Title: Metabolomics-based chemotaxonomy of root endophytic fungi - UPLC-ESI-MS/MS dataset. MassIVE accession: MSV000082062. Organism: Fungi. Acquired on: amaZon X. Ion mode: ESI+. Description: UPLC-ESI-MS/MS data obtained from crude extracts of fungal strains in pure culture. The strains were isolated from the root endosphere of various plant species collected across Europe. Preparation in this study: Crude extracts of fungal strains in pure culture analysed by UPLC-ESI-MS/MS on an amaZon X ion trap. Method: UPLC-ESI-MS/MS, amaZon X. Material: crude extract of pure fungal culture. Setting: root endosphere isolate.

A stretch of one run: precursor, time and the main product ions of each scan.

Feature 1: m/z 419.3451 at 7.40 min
ions = {402.2032: 163, 401.2083: 999, 384.2131: 103, 383.2091: 398, 365.2039: 117}

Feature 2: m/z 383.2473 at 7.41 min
ions = {365.1577: 999, 364.2335: 137, 363.1662: 429, 355.1712: 106, 353.1534: 123, 347.1793: 166, 345.1285: 104, 339.1766: 144, 337.1631: 165, 335.2297: 131, 325.1209: 206, 323.1799: 131, 317.1489: 100, 305.1226: 209, 295.1940: 99, 283.0912: 264, 271.0993: 243, 269.1329: 94, 267.1162: 98, 261.1333: 101, 257.1318: 154, 243.1019: 147, 241.1561: 149, 227.1275: 131, 225.1773: 106, 223.1998: 229, 201.1242: 138, 157.0748: 115}

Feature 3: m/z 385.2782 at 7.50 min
ions = {368.2500: 208, 367.2407: 999, 350.2905: 52, 349.2349: 205, 339.2444: 176, 337.1788: 70, 321.2072: 57, 309.1742: 77, 255.1627: 56, 231.0339: 57, 215.0707: 60, 163.0864: 49, 149.0579: 49}

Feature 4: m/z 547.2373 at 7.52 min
ions = {386.2075: 255, 385.2546: 999, 367.1860: 127}

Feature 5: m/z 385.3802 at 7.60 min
ions = {368.1920: 238, 367.2189: 999, 366.2295: 92, 365.1748: 103, 349.2053: 276, 339.2204: 201, 337.2253: 119, 321.1899: 69, 283.2270: 45, 255.1507: 44, 231.1330: 71, 215.1954: 59, 213.1693: 43, 201.1157: 41, 163.1444: 41}

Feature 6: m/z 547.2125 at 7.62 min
ions = {386.2260: 187, 385.2338: 999, 367.2333: 147}

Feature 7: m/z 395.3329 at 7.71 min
ions = {379.1329: 114, 378.1519: 138, 377.1806: 999, 376.0966: 96, 360.1586: 123, 359.1727: 310, 349.1677: 453, 341.1348: 118, 337.1002: 99, 335.1490: 273, 333.1551: 113, 331.1683: 293, 317.1358: 186, 307.1103: 160, 305.1750: 101, 293.1291: 235, 291.0730: 135, 289.1987: 160, 277.1662: 114, 263.1145: 143, 255.1233: 108, 243.1172: 442, 241.1599: 106, 227.0410: 96, 225.0912: 95, 221.1037: 149, 215.1496: 108, 209.1105: 99}

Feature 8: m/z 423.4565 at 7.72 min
ions = {406.1747: 61, 405.1746: 196, 380.1570: 230, 379.1643: 999, 362.1616: 68, 361.1106: 223}

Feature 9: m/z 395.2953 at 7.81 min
ions = {378.1184: 182, 377.1689: 999, 359.2248: 311, 350.2381: 160, 349.1518: 553, 335.1501: 360, 334.1528: 135, 333.1481: 180, 331.1996: 339, 321.2291: 156, 317.1385: 425, 307.1429: 281, 293.1337: 245, 291.1635: 401, 289.1378: 347, 287.1755: 137, 281.0967: 135, 277.1708: 157, 263.1602: 232, 244.0606: 166, 243.0923: 705, 241.1217: 174, 239.1395: 156, 237.1805: 143, 235.1421: 155, 223.0721: 168, 221.0973: 139, 211.0966: 164}

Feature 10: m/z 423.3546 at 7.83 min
ions = {406.1331: 83, 405.1539: 249, 380.1579: 270, 379.1532: 999, 362.1733: 48, 361.1251: 256}

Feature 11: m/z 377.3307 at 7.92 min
ions = {360.1809: 293, 359.1834: 999, 349.1851: 211, 341.1626: 312, 336.1446: 113, 335.1871: 408, 334.1869: 96, 333.1804: 123, 332.1631: 237, 331.1763: 743, 319.1669: 140, 318.1649: 102, 317.1624: 372, 316.1127: 77, 315.1376: 98, 305.2506: 81, 303.0910: 80, 299.1439: 79, 291.1526: 80, 289.1274: 151, 283.0984: 106, 275.1586: 132, 261.1243: 83, 255.0734: 117, 249.1369: 152, 239.1010: 111, 225.1137: 240, 223.1201: 127}

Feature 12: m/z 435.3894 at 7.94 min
ions = {419.1353: 66, 418.1807: 165, 417.1489: 565, 392.1788: 209, 391.1580: 999, 390.2070: 54, 389.2183: 42, 373.2191: 99, 361.1265: 45}

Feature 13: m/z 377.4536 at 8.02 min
ions = {360.1663: 123, 359.1398: 999, 349.1740: 201, 341.1266: 153, 335.1292: 307, 333.1861: 110, 332.2072: 109, 331.1629: 481, 321.2139: 63, 319.1349: 119, 318.0700: 68, 317.1693: 256, 315.1426: 68, 313.1813: 115, 307.1678: 50, 304.1451: 63, 303.1585: 162, 299.1697: 85, 293.0706: 78, 289.2250: 71, 287.1000: 92, 275.0970: 190, 273.1255: 51, 261.1325: 45, 249.0764: 54, 247.1256: 81, 239.1035: 104, 225.0869: 156}

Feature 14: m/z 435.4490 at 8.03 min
ions = {419.1892: 145, 418.1412: 64, 417.1596: 268, 392.2021: 301, 391.2071: 999, 390.1579: 41, 389.2093: 78, 375.2177: 394}

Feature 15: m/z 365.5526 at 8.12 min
ions = {348.1068: 72, 347.1605: 999, 346.1427: 93, 337.1776: 135, 329.1783: 108, 321.1942: 51, 320.2288: 53, 319.1851: 212, 308.1717: 73, 307.1395: 64, 305.1215: 198, 295.1421: 56, 291.1124: 97, 289.1234: 52, 279.1293: 436, 277.1074: 134, 269.1337: 106, 267.1412: 67, 263.1575: 63, 261.2057: 199, 251.1604: 121, 243.1482: 89, 241.1209: 63, 225.0947: 78, 223.1565: 75, 213.1667: 62, 209.0680: 58, 183.1410: 62}

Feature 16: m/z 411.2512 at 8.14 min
ions = {394.0925: 96, 393.1031: 999, 392.0997: 113, 391.1939: 253, 375.1497: 151, 368.2004: 102, 367.2032: 126, 365.1280: 352, 353.1427: 166, 351.1575: 193, 349.1843: 133, 347.2094: 97, 337.2074: 75, 335.1317: 106, 333.2173: 115, 329.1859: 118, 319.1897: 78, 309.2107: 76, 305.1420: 116, 303.1347: 73, 295.1298: 78, 293.1215: 97, 283.1878: 102, 281.1019: 86, 279.1209: 97, 269.1432: 74, 253.0502: 104, 227.0871: 172}

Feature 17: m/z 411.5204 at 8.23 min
ions = {395.0584: 70, 394.1636: 265, 393.1602: 999, 392.1718: 111, 376.1525: 87, 375.1732: 264, 365.2050: 220, 351.1341: 92, 348.2086: 43, 347.1323: 144, 337.1872: 66, 333.1275: 50, 305.1756: 46, 295.1609: 47, 271.1159: 71, 233.0856: 42, 228.1246: 42, 227.1166: 163, 179.0739: 50, 171.1128: 49, 153.0603: 80}

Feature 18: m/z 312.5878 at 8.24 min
ions = {300.1726: 45, 298.1612: 226, 295.0792: 139, 294.1916: 81, 293.1405: 999, 284.2006: 234, 275.1118: 282, 271.1089: 96, 269.1391: 198, 268.2717: 121, 263.1779: 72, 255.0262: 205, 253.1444: 283, 252.0795: 50, 251.1524: 107, 249.1783: 96, 244.1494: 48, 238.1158: 57, 234.2333: 159, 226.1041: 76, 223.2085: 50, 211.0500: 77, 205.0216: 66, 197.1782: 51, 187.1153: 63, 177.0221: 92, 145.0233: 88, 123.1585: 71}

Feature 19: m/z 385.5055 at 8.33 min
ions = {368.2602: 225, 367.2554: 999, 350.2829: 139, 349.2619: 596, 339.2224: 255, 337.2104: 74, 321.2664: 185, 309.1391: 109, 291.1795: 112, 257.1273: 132, 255.1336: 118, 249.1837: 82, 245.1478: 75, 239.1156: 110, 231.1189: 209, 227.1202: 107, 215.1399: 157, 213.1267: 257, 203.1207: 169, 201.0871: 146, 199.1214: 103, 187.1126: 88, 185.0791: 147, 171.1122: 70, 163.1459: 76, 161.1108: 82, 147.0937: 86, 133.1555: 109}

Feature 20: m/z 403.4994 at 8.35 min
ions = {386.2274: 237, 385.2578: 999, 368.2238: 195, 367.2253: 699, 350.2022: 52, 349.2469: 174, 339.2250: 72, 337.2531: 59, 309.2585: 42, 215.0887: 44, 203.1469: 41, 201.1835: 68}

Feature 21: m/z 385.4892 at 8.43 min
ions = {368.2493: 226, 367.2099: 999, 350.2228: 94, 349.2193: 415, 339.2675: 247, 337.2316: 235, 321.2471: 275, 309.1258: 115, 291.1832: 116, 285.1638: 114, 275.1269: 87, 271.1646: 134, 267.1497: 86, 259.1442: 110, 255.1646: 135, 249.1347: 112, 241.1546: 145, 231.1425: 255, 217.1408: 134, 215.1324: 220, 213.0942: 137, 203.1653: 219, 201.1408: 113, 185.1053: 126, 173.1404: 120, 163.1289: 102, 159.0886: 105, 149.1522: 116}

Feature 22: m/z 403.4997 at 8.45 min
ions = {386.2332: 211, 385.2364: 999, 368.2072: 175, 367.2383: 639, 350.2076: 58, 349.2048: 135, 339.2343: 45, 259.1953: 46, 203.0887: 42, 201.2212: 44}

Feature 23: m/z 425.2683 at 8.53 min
ions = {423.1739: 78, 409.1202: 57, 407.1913: 154, 406.2035: 401, 405.2137: 999, 379.2085: 40, 361.1864: 41, 356.2087: 49, 355.1527: 58, 352.2164: 41, 253.0403: 70}

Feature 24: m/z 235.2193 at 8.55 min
ions = {217.0708: 203, 207.1043: 360, 205.0469: 268, 203.0621: 646, 202.0889: 74, 193.0668: 316, 191.1221: 746, 189.1181: 934, 185.0896: 625, 179.0859: 175, 176.0862: 382, 175.1038: 756, 165.0331: 89, 162.0635: 60, 161.0506: 172, 159.1215: 999, 157.1330: 520, 151.0995: 183, 147.1174: 403, 144.1368: 182, 142.0631: 66, 141.1241: 114, 139.0360: 75, 133.1329: 116, 131.0847: 244, 119.1128: 137, 117.1192: 63, 105.0795: 71}

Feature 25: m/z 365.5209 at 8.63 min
ions = {348.2136: 308, 347.1859: 999, 337.1713: 118, 329.2621: 87, 323.1460: 56, 319.2350: 134, 305.1411: 76, 291.1862: 51, 280.1453: 64, 279.1373: 342, 277.0954: 46, 270.1422: 52, 269.1480: 78, 267.2172: 66, 265.1915: 47, 263.0706: 61, 261.1188: 142, 255.0990: 47, 251.1705: 174, 249.1822: 58, 243.1326: 139, 241.1033: 85, 227.1337: 56, 225.1702: 168, 223.1757: 87, 213.0948: 49, 185.1444: 51, 183.1074: 63}

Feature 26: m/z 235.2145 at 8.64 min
ions = {217.0393: 55, 207.1010: 94, 206.0920: 106, 205.0408: 999, 203.0709: 209, 193.1184: 130, 191.1166: 394, 189.0648: 242, 185.0464: 231, 179.0695: 47, 176.0292: 64, 175.0574: 222, 161.1264: 95, 159.0838: 468, 157.0654: 212, 151.1018: 56, 147.1112: 114, 144.0233: 54, 139.0653: 57, 131.0885: 147, 119.0857: 54}

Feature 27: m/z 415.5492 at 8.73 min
ions = {398.1129: 86, 397.1732: 151, 295.0741: 430, 279.0698: 131, 277.0760: 112, 259.0775: 66, 246.9867: 101, 151.1232: 80, 133.0535: 165, 127.0744: 47, 120.0873: 66, 119.1119: 999}

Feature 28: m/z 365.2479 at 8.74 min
ions = {348.1691: 205, 347.1617: 999, 345.1368: 95, 337.1857: 181, 335.1066: 134, 329.2404: 171, 321.2420: 72, 319.2452: 103, 305.2037: 127, 291.1560: 106, 281.1362: 75, 280.1330: 77, 279.1323: 540, 277.0958: 151, 267.1752: 80, 265.1623: 128, 263.1252: 120, 261.1596: 232, 251.1133: 208, 243.1531: 153, 241.1047: 122, 225.1618: 183, 223.1205: 195, 215.0846: 83, 213.1464: 160, 183.1396: 71, 160.0843: 85, 121.0607: 93}

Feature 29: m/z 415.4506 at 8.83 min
ions = {398.0783: 88, 397.1475: 299, 396.1664: 210, 395.1723: 304, 380.1729: 46, 379.2145: 80, 378.1466: 75, 377.1339: 63, 373.1582: 256, 371.1458: 59, 361.0764: 91, 351.1107: 60, 337.0799: 46, 335.1847: 58, 295.0545: 204, 279.1408: 118, 277.0494: 148, 259.0854: 103, 257.1861: 56, 251.1496: 43, 247.0372: 126, 246.0968: 70, 245.1359: 111, 167.0793: 97, 151.1274: 78, 133.0739: 150, 120.0925: 75, 119.0964: 999}

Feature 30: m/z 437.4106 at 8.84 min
ions = {426.8031: 90, 421.2569: 200, 419.1310: 236, 418.2111: 229, 407.2217: 207, 401.1778: 71, 397.0222: 97, 394.1306: 72, 392.2420: 108, 384.2064: 88, 377.0687: 113, 356.2049: 102, 355.1843: 401, 349.1150: 144, 329.1155: 69, 324.0844: 75, 319.0726: 134, 313.1929: 113, 304.0569: 253, 303.1013: 999, 302.7096: 71, 292.9891: 78, 284.2744: 90, 282.9799: 114, 273.0032: 72, 269.0325: 109, 245.1322: 108, 172.9280: 73}

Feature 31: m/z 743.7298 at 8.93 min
ions = {676.2455: 83, 675.1921: 171, 512.2041: 142, 494.2108: 64, 424.1706: 174, 423.1719: 999, 396.2633: 50, 395.2286: 216, 355.1190: 181, 327.1326: 44, 220.0084: 115}

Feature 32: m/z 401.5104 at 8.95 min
ions = {384.2032: 289, 383.2186: 999, 366.2413: 169, 365.1973: 558, 355.2669: 145, 353.1577: 78, 347.2390: 99, 337.2108: 182, 319.1411: 137, 295.1926: 73, 291.0750: 83, 285.1837: 124, 283.1335: 100, 271.1049: 78, 267.1328: 92, 265.1798: 119, 249.0184: 97, 231.1432: 161, 230.1653: 125, 229.1534: 166, 225.0629: 80, 219.1115: 99, 213.0784: 104, 201.1320: 71, 175.1109: 81, 173.0893: 72, 149.0726: 79, 135.1306: 84}

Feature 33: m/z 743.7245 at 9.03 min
ions = {676.2532: 61, 675.2521: 247, 513.1820: 53, 512.2338: 175, 424.1569: 160, 423.1787: 999, 396.2353: 45, 395.2117: 202, 355.1416: 130, 220.0761: 98}

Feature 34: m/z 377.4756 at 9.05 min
ions = {361.1689: 104, 360.1707: 296, 359.1872: 999, 349.1552: 52, 342.1696: 58, 341.1608: 316, 335.1786: 60, 333.2643: 42, 333.1161: 49, 332.1520: 263, 331.1699: 822, 320.1441: 50, 319.1168: 194, 317.1800: 208, 316.1413: 55, 315.1705: 56, 313.1126: 69, 305.1064: 42, 301.1587: 44, 299.1512: 102, 283.2021: 66, 279.1277: 160, 275.1411: 42, 265.1168: 49, 255.1600: 61, 241.0952: 72, 239.1178: 99, 137.1012: 56}

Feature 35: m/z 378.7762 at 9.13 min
ions = {362.1523: 193, 361.1802: 999, 359.1604: 52, 343.1968: 143, 334.2202: 64, 333.1868: 201, 331.2493: 52, 319.1957: 142, 315.1808: 59, 305.1190: 94, 301.1063: 43, 294.1417: 83, 293.1290: 410, 287.1978: 56, 276.1697: 59, 275.0961: 242, 265.1726: 42, 227.0975: 45}

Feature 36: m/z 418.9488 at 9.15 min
ions = {399.2059: 59, 376.2313: 102, 375.1851: 458, 373.1523: 138, 361.1535: 64, 355.2718: 49, 270.0935: 59, 269.0960: 717, 268.0759: 999, 267.0915: 443, 231.1309: 42, 211.0708: 273, 198.0040: 47, 197.0948: 306, 185.1133: 53, 184.0674: 982}

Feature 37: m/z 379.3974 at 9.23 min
ions = {362.1767: 206, 361.1696: 999, 360.1953: 41, 351.2256: 68, 343.1447: 137, 338.1766: 179, 337.1499: 752, 333.1765: 249, 320.1906: 51, 319.1813: 159, 315.1400: 42, 305.2023: 70, 294.1540: 105, 293.1523: 539, 287.1836: 82, 281.1340: 41, 276.1475: 75, 275.1369: 310, 265.2128: 79, 257.0880: 62, 251.1131: 53, 247.2045: 54, 243.1372: 44, 223.1309: 42}

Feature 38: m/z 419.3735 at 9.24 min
ions = {403.1579: 509, 401.2129: 111, 400.3126: 44, 377.2094: 44, 376.1882: 257, 375.2158: 999, 374.2123: 64, 373.1812: 102, 307.0989: 40, 269.1247: 177, 268.0976: 195, 267.1468: 74, 196.9878: 49, 184.0503: 171}

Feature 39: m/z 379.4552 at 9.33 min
ions = {362.1948: 220, 361.1905: 999, 360.1890: 75, 359.1715: 48, 344.2343: 51, 343.1959: 175, 337.1968: 157, 334.1915: 62, 333.1796: 238, 332.1507: 66, 319.1780: 101, 315.1868: 56, 305.1672: 109, 294.1652: 100, 293.1342: 373, 287.1934: 103, 280.1289: 43, 276.1132: 67, 275.1331: 339, 201.1111: 43}

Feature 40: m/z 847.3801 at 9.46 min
ions = {789.2443: 198, 787.2745: 160, 715.3165: 265, 714.3537: 551, 455.0669: 154, 453.1984: 132, 452.1684: 634, 451.1183: 999, 450.1239: 326, 449.0988: 143, 434.1021: 114, 408.0906: 263, 407.1315: 825, 406.1240: 864, 405.1634: 225, 393.1703: 212, 379.0262: 126, 376.9492: 146, 372.0526: 137, 364.0775: 176, 363.0286: 143, 361.1033: 174, 321.0266: 141, 317.0277: 132, 304.9581: 117, 301.0798: 364, 290.0452: 229, 245.1640: 129}

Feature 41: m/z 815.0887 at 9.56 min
ions = {798.3217: 66, 797.4176: 153, 796.3188: 87, 795.3188: 63, 731.3477: 93, 643.3898: 41, 419.1961: 999, 418.2025: 67, 417.2231: 291, 411.1808: 48}

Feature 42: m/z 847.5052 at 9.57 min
ions = {829.3075: 348, 829.0823: 330, 828.3350: 999, 827.4166: 999, 815.2625: 224, 810.3253: 325, 809.3695: 335, 801.2701: 227, 799.2667: 232, 715.2825: 617, 714.3505: 592, 701.1628: 212, 614.1368: 356, 455.2014: 291, 453.0361: 415, 452.2560: 218, 451.1181: 779, 450.1239: 465, 449.1662: 606, 445.1569: 444, 433.1971: 276, 419.1933: 371, 408.1263: 240, 407.1680: 581, 406.1626: 712, 405.0418: 265, 389.1247: 362, 387.1721: 213}

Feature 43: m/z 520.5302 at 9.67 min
ions = {503.2594: 220, 502.2756: 758, 185.0700: 68, 184.0400: 999}

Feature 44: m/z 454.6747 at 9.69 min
ions = {446.6899: 56, 438.2085: 65, 437.1817: 463, 436.3563: 75, 436.2016: 195, 435.2002: 242, 431.8394: 61, 419.2510: 82, 411.1678: 86, 409.2176: 129, 408.2111: 68, 401.2734: 52, 395.0951: 49, 393.2843: 54, 391.1772: 64, 382.1162: 51, 373.0593: 51, 367.2432: 137, 349.1283: 59, 339.3190: 70, 287.0157: 67, 255.0156: 57, 245.1444: 53, 243.0804: 76, 195.1239: 181, 194.1106: 999, 136.0506: 66, 133.0524: 60}

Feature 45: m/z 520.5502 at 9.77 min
ions = {503.2590: 230, 502.2924: 914, 185.0174: 60, 184.0269: 999}

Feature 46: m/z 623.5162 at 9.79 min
ions = {607.3279: 154, 606.2004: 193, 605.2826: 286, 604.1716: 237, 603.9542: 306, 589.1255: 295, 588.2241: 231, 570.1854: 215, 569.1847: 510, 566.3298: 136, 552.1841: 309, 551.1314: 906, 507.8604: 157, 495.2723: 690, 493.2268: 143, 479.0536: 107, 478.1906: 125, 477.2579: 475, 441.2284: 220, 424.1425: 182, 423.1967: 999, 377.1160: 108, 376.0901: 295, 369.0455: 509, 358.1791: 154, 351.1176: 127, 306.0535: 178, 291.1157: 130}

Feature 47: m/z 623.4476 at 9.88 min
ions = {621.3483: 999, 607.3267: 100, 606.8361: 80, 606.4449: 89, 605.2927: 85, 605.0580: 166, 604.1949: 290, 592.3602: 86, 587.2346: 135, 577.2726: 92, 569.1213: 246, 564.1029: 96, 563.1882: 81, 551.2126: 177, 524.1936: 80, 520.5046: 87, 495.2372: 130, 477.2182: 175, 469.1796: 223, 457.3988: 81, 456.5167: 85, 442.1332: 119, 424.1945: 120, 423.1518: 307, 419.0953: 222, 369.1651: 132, 349.1120: 260, 295.1320: 93}

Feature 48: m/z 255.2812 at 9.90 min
ions = {240.0355: 63, 237.0889: 47, 236.1268: 42, 235.1424: 139, 226.2443: 48, 217.1374: 46, 213.1261: 50, 211.1102: 90, 201.2094: 52, 199.2200: 74, 198.9759: 71, 196.1057: 78, 185.0755: 55, 184.1463: 75, 183.0398: 999, 180.0682: 87, 175.1797: 79, 173.0505: 51, 171.1615: 119, 166.0843: 51, 158.9827: 61, 157.0219: 53, 142.9717: 84, 135.0826: 53, 129.0266: 82}

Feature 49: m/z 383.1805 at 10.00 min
ions = {365.2140: 576, 364.1911: 277, 363.1844: 999, 345.2347: 126, 339.1725: 128, 338.1558: 124, 337.1836: 300, 335.1530: 248, 324.1858: 105, 323.1247: 207, 321.1280: 187, 319.2419: 102, 317.2023: 140, 295.1424: 83, 293.1827: 187, 277.1947: 92, 275.0305: 84, 269.1984: 103, 267.0857: 82, 265.2052: 94, 243.1406: 139, 241.1829: 125, 229.1419: 183, 227.1458: 187, 225.1120: 83, 211.1519: 92, 187.1039: 84, 159.0867: 79}

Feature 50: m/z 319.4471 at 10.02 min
ions = {302.1447: 112, 301.9464: 61, 301.1754: 999, 300.3540: 182, 291.2564: 46, 284.2347: 56, 283.2006: 330, 275.0170: 53, 271.2338: 67, 265.1910: 160, 263.1772: 43, 262.1354: 148, 261.0545: 132, 260.2205: 48, 251.1728: 72, 249.0586: 53, 247.0490: 81, 245.1678: 43, 243.1631: 56, 240.0842: 48, 231.1786: 49, 225.1112: 64, 209.0195: 41, 203.0160: 40, 190.9882: 46, 161.1022: 53, 151.1874: 59}

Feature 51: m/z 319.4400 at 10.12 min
ions = {317.3071: 129, 310.3659: 163, 303.0843: 136, 301.2519: 999, 300.2439: 853, 299.2822: 369, 291.1155: 282, 283.2477: 497, 282.2097: 196, 277.1072: 131, 276.2211: 147, 275.1201: 158, 273.1438: 270, 263.0369: 180, 262.1757: 306, 261.1621: 408, 259.0826: 149, 249.0753: 428, 248.1482: 212, 247.1202: 175, 233.1007: 192, 227.2088: 259, 225.0238: 141, 191.0267: 178, 179.1865: 181, 157.0984: 168, 149.0531: 189, 145.0938: 173}
